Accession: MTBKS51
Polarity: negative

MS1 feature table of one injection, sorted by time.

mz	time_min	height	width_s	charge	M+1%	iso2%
656.511	16.19	2.2e1	3	-	-	-
465.335	16.19	2.0e1	6	-	-	-
102.941	16.19	1.9e1	4	-	-	-
273.790	16.19	8.1e0	3	-	-	-
197.808	16.20	2.2e1	5	-	-	-
199.800	16.20	1.1e1	6	-	-	-
961.632	16.20	8.1e0	4	-	-	-
219.831	16.21	1.8e1	5	-	-	-
759.615	16.21	1.5e1	3	-	-	-
468.327	16.21	1.2e1	6	-	-	-
383.712	16.21	1.1e1	6	-	-	-
109.941	16.22	9.1e0	3	-	-	-
114.936	16.23	2.5e1	17	-	-	-
162.843	16.23	1.7e1	5	-	-	-
509.330	16.23	1.7e1	5	-	-	-
750.519	16.23	1.5e1	5	-	-	-
926.214	16.23	1.4e1	3	-	-	-
599.386	16.23	1.0e1	4	-	-	-
118.937	16.23	9.2e0	6	-	-	-
708.451	16.23	8.2e0	5	-	-	-
183.858	16.23	8.1e0	6	-	-	-
198.858	16.24	2.2e1	4	-	-	-
183.853	16.24	1.1e1	4	-	-	-
142.943	16.24	7.1e0	5	-	-	-
172.872	16.24	7.1e0	7	-	-	-
467.316	16.26	2.5e1	4	-	-	-
715.573	16.26	2.1e1	5	-	-	-
201.857	16.27	3.2e1	9	-	-	-
959.589	16.27	2.2e1	18	-	-	-
627.429	16.27	1.9e1	7	-	-	-
102.935	16.27	1.8e1	5	-	-	-
657.473	16.27	7.1e0	3	-	-	-
713.178	16.28	3.0e1	5	-	-	-
903.683	16.28	1.2e1	4	-	-	-
833.478	16.28	8.1e0	3	-	-	-
160.843	16.29	2.2e1	14	-	-	-
457.301	16.29	7.6e0	4	-	-	-
234.823	16.30	3.7e1	14	-	-	-
485.287	16.30	3.2e1	11	-	-	-
926.235	16.30	1.6e1	16	-	-	-
